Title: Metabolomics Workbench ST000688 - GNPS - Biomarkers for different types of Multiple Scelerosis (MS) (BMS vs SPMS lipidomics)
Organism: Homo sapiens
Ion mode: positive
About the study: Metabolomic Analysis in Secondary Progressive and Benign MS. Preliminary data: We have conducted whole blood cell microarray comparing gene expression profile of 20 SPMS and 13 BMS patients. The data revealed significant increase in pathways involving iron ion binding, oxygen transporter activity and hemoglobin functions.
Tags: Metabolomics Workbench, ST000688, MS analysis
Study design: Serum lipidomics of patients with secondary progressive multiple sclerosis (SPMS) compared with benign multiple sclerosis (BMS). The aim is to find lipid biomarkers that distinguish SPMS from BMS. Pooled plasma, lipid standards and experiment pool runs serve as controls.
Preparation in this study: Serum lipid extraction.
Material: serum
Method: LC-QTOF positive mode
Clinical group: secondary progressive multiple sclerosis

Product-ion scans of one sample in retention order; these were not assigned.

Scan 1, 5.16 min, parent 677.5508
86.097	1
125.000	1
184.073	57
185.076	19
186.077	9
659.539	2
675.362	1
677.549	100

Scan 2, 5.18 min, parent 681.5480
86.097	1
468.474	2
474.468	1
492.474	2
498.485	16
516.498	1
604.458	1
621.312	1
622.478	34
679.373	1
681.552	100

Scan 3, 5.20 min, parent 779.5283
104.107	1
184.072	4
514.458	15
596.479	1
638.453	40
697.526	100
719.500	1
776.494	1
779.531	97

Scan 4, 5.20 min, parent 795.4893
86.096	1
104.106	1
184.073	5
301.146	1
304.021	12
514.463	10
515.460	2
612.471	5
612.535	7
638.447	14
692.399	7
697.525	28
698.531	6
713.495	6
735.467	6
735.478	4
736.458	5
736.470	2
736.518	6
736.555	13
793.036	3
795.495	100

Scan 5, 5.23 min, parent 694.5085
86.096	1
184.074	2
185.076	1
236.239	1
280.263	1
346.014	1
448.783	2
449.284	1
474.468	8
475.464	1
492.479	7
493.480	3
579.536	9
635.427	1
635.477	1
654.420	3
662.468	3
664.983	8
665.484	4
692.300	1
692.780	1
694.518	100

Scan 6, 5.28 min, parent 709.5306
86.098	1
146.983	1
486.468	1
494.497	1
501.487	1
502.491	1
524.501	2
525.497	1
526.461	18
526.509	5
649.481	1
650.453	24
650.504	14
666.522	1
692.478	1
709.526	100

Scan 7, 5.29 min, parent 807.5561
184.073	16
185.077	3
542.489	1
551.354	1
624.505	2
642.418	2
651.443	2
660.473	1
661.467	6
662.472	19
666.481	2
690.468	2
691.480	2
707.474	2
723.538	1
724.541	1
725.551	6
747.506	1
748.499	3
748.565	1
761.563	2
807.562	100

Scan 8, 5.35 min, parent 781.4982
125.000	1
146.981	2
184.073	15
185.076	1
262.051	1
500.484	1
540.477	18
576.504	1
598.487	5
664.469	35
721.475	1
722.484	6
723.542	85
724.551	1
779.028	1
781.503	100

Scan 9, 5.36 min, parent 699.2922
184.075	24
421.319	3
514.459	14
515.461	11
516.470	51
639.465	36
640.458	100
654.443	4
697.527	8

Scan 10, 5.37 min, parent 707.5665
474.462	1
494.492	2
500.482	1
518.489	2
524.502	19
648.494	27
705.275	1
705.742	1
707.569	100

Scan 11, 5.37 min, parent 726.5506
184.073	2
501.486	1
541.478	4
542.486	5
543.486	10
666.478	5
667.478	21
724.219	1
726.552	100

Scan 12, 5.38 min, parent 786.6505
86.097	5
184.072	12
198.088	3
219.174	1
350.173	1
568.333	1
715.574	5
723.536	1
724.537	1
786.650	100

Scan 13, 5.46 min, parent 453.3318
182.117	1
187.036	30
210.185	1
239.149	1
240.151	1
417.370	2
420.361	1
421.368	1
435.382	15
436.370	1
453.335	100

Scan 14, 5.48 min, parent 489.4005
59.062	100
131.090	5
217.121	6
251.256	5
317.107	13
328.262	7
331.309	9
335.117	11
353.126	7
364.361	18
377.129	10
392.348	5
428.365	12
429.151	11
429.377	18
431.353	34
435.400	5
471.374	7
471.414	15
471.435	7
471.463	11
487.750	6

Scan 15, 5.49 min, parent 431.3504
149.099	8
163.112	10
164.114	7
165.090	57
166.094	40
167.070	16
167.096	20
177.089	6
178.094	6
179.102	5
189.128	7
191.106	6
192.110	11
193.115	5
203.106	5
205.124	7
206.127	11
220.142	5
291.221	6
403.348	11
413.368	11
431.352	100

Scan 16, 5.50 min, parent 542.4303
114.066	46
165.090	1
196.976	6
212.970	2
225.007	19
235.026	6
237.042	4
243.015	14
253.037	11
271.046	2
429.368	1
477.294	5
495.300	5
507.335	40
525.341	3
525.365	4
525.462	4
542.433	100

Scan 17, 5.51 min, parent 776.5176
146.981	2
184.072	38
185.076	8
186.077	3
267.000	2
281.049	5
299.063	2
341.017	3
355.069	9
359.025	2
371.102	9
429.087	3
430.088	2
445.121	8
503.108	3
571.474	3
593.451	19
717.446	21
741.196	3
742.191	3
773.996	2
776.527	100

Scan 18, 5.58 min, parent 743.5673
146.981	1
184.072	4
185.075	1
560.501	16
684.492	20
711.542	1
741.179	1
743.566	100

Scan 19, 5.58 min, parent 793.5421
162.957	2
184.072	18
528.475	16
576.511	2
577.508	1
610.431	1
649.505	1
652.467	32
652.536	2
711.544	87
733.418	7
734.426	23
774.545	1
774.576	3
787.537	1
790.496	2
793.546	100

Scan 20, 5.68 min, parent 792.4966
162.954	2
184.072	9
339.291	2
409.171	2
431.215	2
490.288	8
512.271	1
542.323	1
571.466	1
593.450	1
593.477	1
609.434	3
717.435	2
732.468	1
733.420	18
733.513	1
739.532	1
752.517	1
775.550	1
776.522	1
789.935	1
792.496	100

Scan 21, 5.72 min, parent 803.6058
146.981	8
184.073	32
219.174	54
220.177	39
221.179	10
413.267	15
598.493	11
619.471	13
620.472	92
743.467	10
744.466	100
786.533	21

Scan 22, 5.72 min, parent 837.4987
146.982	1
184.073	4
429.366	1
547.473	2
569.455	8
577.520	11
601.524	1
654.582	1
654.615	1
693.450	14
745.481	1
750.083	1
752.520	58
755.532	2
777.528	1
778.460	1
778.529	1
779.540	1
804.551	1
820.533	1
834.795	1
837.496	100

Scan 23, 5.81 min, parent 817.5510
86.100	1
120.022	4
179.105	4
179.124	1
184.072	16
185.078	2
219.174	28
560.259	1
583.509	6
632.473	2
633.477	2
688.391	3
719.470	1
730.536	2
744.458	8
758.467	2
758.573	1
759.564	7
778.548	3
779.536	1
800.515	5
817.544	100

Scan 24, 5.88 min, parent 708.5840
60.083	1
86.097	1
125.000	1
184.074	14
185.077	11
186.077	16
187.080	7
188.083	4
525.513	5
649.506	4
706.318	2
708.588	100

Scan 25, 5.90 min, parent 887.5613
184.072	34
185.075	3
264.263	1
269.225	2
341.303	14
367.141	3
502.512	2
520.502	2
583.323	2
626.513	2
627.532	100
686.564	1
703.570	6
704.574	46
756.560	2
884.766	4
887.567	40

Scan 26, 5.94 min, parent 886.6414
184.073	14
367.139	1
703.574	17
745.475	1
804.550	4
886.641	100

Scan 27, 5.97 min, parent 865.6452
86.098	4
184.073	9
185.076	1
198.089	2
503.332	1
721.465	1
746.472	1
780.538	1
780.555	1
782.568	12
794.568	9
805.552	5
806.571	3
807.571	31
847.626	1
865.641	100

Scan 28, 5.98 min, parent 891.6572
86.098	5
198.089	2
804.553	1
806.557	6
820.582	10
891.657	100

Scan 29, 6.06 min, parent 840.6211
184.072	17
655.559	2
657.502	1
781.474	2
782.568	100

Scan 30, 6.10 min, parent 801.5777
184.073	33
185.073	1
219.174	9
443.257	2
444.219	2
476.306	2
502.333	12
503.335	2
504.337	1
595.470	1
599.504	2
618.524	7
652.441	2
661.415	2
661.927	2
664.267	2
682.458	2
742.520	16
743.461	2
766.613	1
780.586	2
801.587	100
